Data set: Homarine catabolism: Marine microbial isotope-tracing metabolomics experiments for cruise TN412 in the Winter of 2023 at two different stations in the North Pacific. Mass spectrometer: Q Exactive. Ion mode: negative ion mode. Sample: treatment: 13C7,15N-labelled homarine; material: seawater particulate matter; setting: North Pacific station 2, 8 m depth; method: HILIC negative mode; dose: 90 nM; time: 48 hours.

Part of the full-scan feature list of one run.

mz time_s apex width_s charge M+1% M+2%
61.017 199 2.1e5 13 - - -
171.138 199 4.5e4 50 - - -
146.024 200 4.7e4 22 - - -
114.935 200 4.5e4 11 - - -
131.060 200 4.2e4 13 - - -
61.027 201 7.1e4 17 - - -
401.370 201 5.1e4 39 - - -
127.003 201 4.4e4 19 - - -
149.082 202 4.9e4 21 - - -
791.739 202 4.2e4 8 - - -
61.003 203 1.0e5 7 - - -
209.045 203 6.9e4 17 - - -
348.388 205 4.5e4 15 - - -
61.009 206 5.2e4 5 - - -
93.045 207 5.8e4 17 - - -
85.040 207 5.2e4 21 - - -
166.062 207 4.8e4 7 - - -
230.936 208 4.6e4 20 - - -
182.012 209 8.3e4 25 - - -
211.912 209 4.3e4 7 - - -
170.996 211 4.2e4 60 - - -
61.998 211 1.3e5 306 - - -
738.758 211 8.2e4 13 - - -
189.089 212 5.2e4 33 - - -
179.057 212 5.1e4 26 - - -
114.935 212 4.8e4 6 - - -
251.105 213 4.8e4 6 - - -
265.130 214 5.7e4 14 - - -
101.023 214 5.6e4 32 - - -
184.007 214 4.3e4 11 - - -
157.086 215 4.6e4 17 - - -
107.060 215 4.4e4 14 - - -
176.093 215 4.2e4 16 - - -
453.850 216 5.0e4 17 - - -
76.987 217 1.6e5 9 - - -
126.952 218 5.4e4 7 - - -
173.046 219 1.1e5 27 - - -
61.027 219 7.6e4 9 - - -
66.009 220 4.8e5 15 - - -
122.035 220 4.7e5 23 - - -
186.078 220 4.0e5 24 - - -
95.024 220 3.8e5 20 - - -
107.024 220 3.6e5 22 - - -
162.067 220 3.3e5 23 - - -
146.071 220 3.1e5 25 - - -
108.056 220 3.0e5 19 - - -
177.078 220 3.0e5 24 - - -
172.062 220 2.9e5 23 - - -
135.067 220 2.8e5 21 - - -
97.040 220 2.7e5 22 - - -
134.071 220 2.7e5 18 - - -
149.046 220 2.6e5 22 - - -
121.040 220 2.6e5 23 - - -
198.078 220 2.5e5 23 - - -
108.019 220 2.3e5 16 - - -
161.083 220 2.1e5 24 - - -
69.008 220 1.9e5 11 - - -
162.078 220 1.9e5 23 - - -
190.073 220 1.7e5 27 - - -
200.094 220 1.6e5 17 - - -
133.040 220 1.6e5 20 - - -
160.051 220 1.6e5 30 - - -
191.093 220 1.4e5 23 - - -
187.062 220 1.4e5 26 - - -
146.035 220 1.4e5 16 - - -
104.024 220 1.4e5 17 - - -
184.062 220 1.3e5 24 - - -
152.046 220 1.3e5 18 - - -
160.062 220 1.3e5 18 - - -
119.024 220 1.3e5 14 - - -
84.019 220 1.3e5 17 - - -
174.067 220 1.3e5 8 - - -
94.040 220 1.3e5 9 - - -
142.040 220 1.2e5 26 - - -
164.082 220 1.2e5 23 - - -
188.057 220 1.2e5 11 - - -
98.035 220 1.1e5 19 - - -
199.073 220 1.0e5 18 - - -
113.035 220 1.0e5 17 - - -
204.089 220 1.0e5 25 - - -
95.060 220 1.0e5 22 - - -
117.045 220 1.0e5 31 - - -
147.030 220 9.8e4 18 - - -
196.062 220 9.7e4 20 - - -
115.029 220 9.6e4 25 - - -
203.093 220 9.5e4 27 - - -
176.082 220 9.5e4 18 - - -
117.020 220 9.3e4 15 - - -
94.004 220 9.2e4 11 - - -
122.071 220 9.2e4 28 - - -
166.062 220 8.5e4 22 - - -
139.050 220 8.0e4 38 - - -
149.082 220 7.8e4 24 - - -
191.057 220 6.7e4 24 - - -
137.046 220 6.7e4 16 - - -
200.057 220 6.6e4 35 - - -
201.089 220 6.6e4 23 - - -
115.050 220 6.6e4 19 - - -
172.070 220 6.2e4 34 - - -
211.073 220 5.9e4 32 - - -
180.077 220 5.4e4 19 - - -
178.073 220 5.4e4 10 - - -
170.047 220 5.1e4 9 - - -
61.037 220 5.0e4 11 - - -
255.100 220 5.0e4 15 - - -
197.083 220 4.8e4 5 - - -
160.087 220 4.7e4 12 - - -
110.071 220 4.4e4 8 - - -
126.030 220 4.3e4 8 - - -
137.054 220 4.2e4 18 - - -
154.061 220 4.2e4 20 - - -
61.017 221 1.7e5 6 - - -
401.871 221 5.9e4 13 - - -
473.283 221 5.5e4 17 - - -
127.050 222 9.2e4 21 - - -
79.029 222 7.9e4 27 - - -
146.046 222 5.7e4 23 - - -
97.003 222 5.2e4 6 - - -
218.105 222 5.1e4 24 - - -
193.073 222 4.8e4 27 - - -
76.003 222 4.3e4 16 - - -
311.169 222 4.2e4 8 - - -
124.051 222 4.0e5 23 - - -
61.017 222 3.4e5 12 - - -
67.029 222 2.5e5 19 - - -
188.094 222 9.9e4 25 - - -
120.019 222 8.6e4 26 - - -
137.071 222 7.0e4 15 - - -
164.057 222 6.1e4 20 - - -
134.054 222 5.9e4 11 - - -
158.054 222 5.4e4 24 - - -
176.094 222 4.9e4 13 - - -
61.027 223 8.7e4 7 - - -
239.105 223 7.6e4 20 - - -
215.009 223 5.7e4 87 - - -
224.094 223 5.7e4 20 - - -
112.051 223 4.8e4 35 - - -
176.057 224 6.4e4 21 - - -
131.060 224 6.0e4 21 - - -
96.056 225 3.0e5 20 - - -
90.009 225 2.9e5 23 - - -
144.056 225 2.8e5 23 - - -
89.013 225 1.9e5 26 - - -
119.060 225 1.8e5 21 - - -
161.046 225 1.6e5 20 - - -
135.055 225 1.5e5 14 - - -
202.073 225 1.4e5 18 - - -
156.056 225 1.2e5 22 - - -
108.039 225 1.2e5 13 - - -
210.078 225 1.2e5 18 - - -
201.078 225 9.3e4 20 - - -
187.073 225 6.6e4 28 - - -
158.035 225 6.4e4 31 - - -
119.048 225 6.4e4 10 - - -
131.043 225 6.0e4 32 - - -
119.043 225 5.7e4 14 - - -
179.093 225 5.5e4 29 - - -
108.044 225 5.4e4 19 - - -
241.084 225 5.3e4 28 - - -
215.069 225 5.2e4 10 - - -
215.105 225 4.9e4 14 - - -
109.051 226 8.3e4 15 - - -
147.055 226 7.4e4 12 - - -
125.071 226 6.7e4 20 - - -
149.054 226 5.1e4 18 - - -
176.046 226 4.7e4 9 - - -
103.029 226 4.6e4 14 - - -
335.900 227 4.2e4 22 - - -
133.991 228 1.1e5 16 - - -
143.035 228 7.7e4 26 - - -
61.002 229 1.3e5 7 - - -
61.027 229 6.7e4 22 - - -
314.900 229 4.2e4 20 - - -
170.072 230 4.4e4 6 - - -
251.105 230 4.3e4 8 - - -
114.019 231 1.2e5 27 - - -
154.061 231 5.4e4 5 - - -
111.055 232 4.2e5 22 - - -
138.066 232 3.4e5 22 - - -
65.997 232 3.3e5 22 - - -
173.083 232 2.5e5 27 - - -
116.024 232 2.2e5 20 - - -
108.019 232 1.9e5 14 - - -
93.008 232 1.8e5 23 - - -
99.019 232 1.7e5 22 - - -
84.044 232 1.2e5 19 - - -
165.077 232 1.2e5 20 - - -
123.067 232 1.2e5 34 - - -
94.040 232 1.0e5 4 - - -
135.030 232 9.1e4 5 - - -
84.027 232 9.0e4 22 - - -
134.059 232 7.9e4 8 - - -
96.044 232 7.1e4 7 - - -
119.035 232 6.1e4 24 - - -
453.851 232 5.7e4 5 - - -
151.050 232 5.5e4 28 - - -
85.040 232 5.5e4 24 - - -
122.054 232 4.4e4 18 - - -
148.070 232 4.3e4 14 - - -
175.062 233 2.8e5 24 - - -
